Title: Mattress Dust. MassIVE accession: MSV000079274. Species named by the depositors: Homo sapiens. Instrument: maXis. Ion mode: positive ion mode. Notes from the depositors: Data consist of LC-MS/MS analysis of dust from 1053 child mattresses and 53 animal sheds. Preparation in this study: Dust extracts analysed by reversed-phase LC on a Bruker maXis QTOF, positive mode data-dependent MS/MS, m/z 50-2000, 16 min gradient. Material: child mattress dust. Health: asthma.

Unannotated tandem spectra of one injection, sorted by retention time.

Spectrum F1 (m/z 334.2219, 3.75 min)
* 215.1273	999
* 216.1292	108
* 125.0949	105
* 334.2208	72
* 135.0797	46

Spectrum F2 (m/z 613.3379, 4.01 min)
* 613.3395	999
* 303.0466	18

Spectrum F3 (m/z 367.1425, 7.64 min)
* 212.2360	999
* 304.2979	995
* 91.0554	220
* 213.2385	122
* 305.2998	119

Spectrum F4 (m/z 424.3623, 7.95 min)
* 322.3092	999
* 323.3127	213
* 307.2624	170
* 342.2704	56
* 324.3133	52

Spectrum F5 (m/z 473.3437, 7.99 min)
* 473.3434	999
* 115.9635	173
* 195.9136	53
* 470.3397	53

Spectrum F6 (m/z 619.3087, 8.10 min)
* 619.3081	999
* 499.3565	102
* 539.3506	34
* 500.3691	33
* 133.0863	15
* 617.3688	14

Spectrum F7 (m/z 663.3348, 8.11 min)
* 663.3335	999
* 543.3817	61
* 563.4083	22
* 562.3934	18

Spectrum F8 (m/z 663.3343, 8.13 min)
* 663.3347	999
* 543.3845	49
* 544.3805	26
* 545.3929	17
* 133.0824	15
* 561.3991	15

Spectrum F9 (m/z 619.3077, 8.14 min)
* 619.3061	999
* 499.3622	102
* 617.3702	53
* 280.2547	52
* 133.0822	48

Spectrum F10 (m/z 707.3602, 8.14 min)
* 707.3625	999
* 587.4048	39
* 607.4270	34
* 606.4191	31
* 588.4048	30

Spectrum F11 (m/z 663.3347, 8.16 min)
* 663.3345	999
* 543.3812	69

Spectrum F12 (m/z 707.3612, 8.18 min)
* 707.3615	999
* 587.4153	50
* 607.4267	25
* 606.4266	24
* 605.4316	17
* 705.4697	17
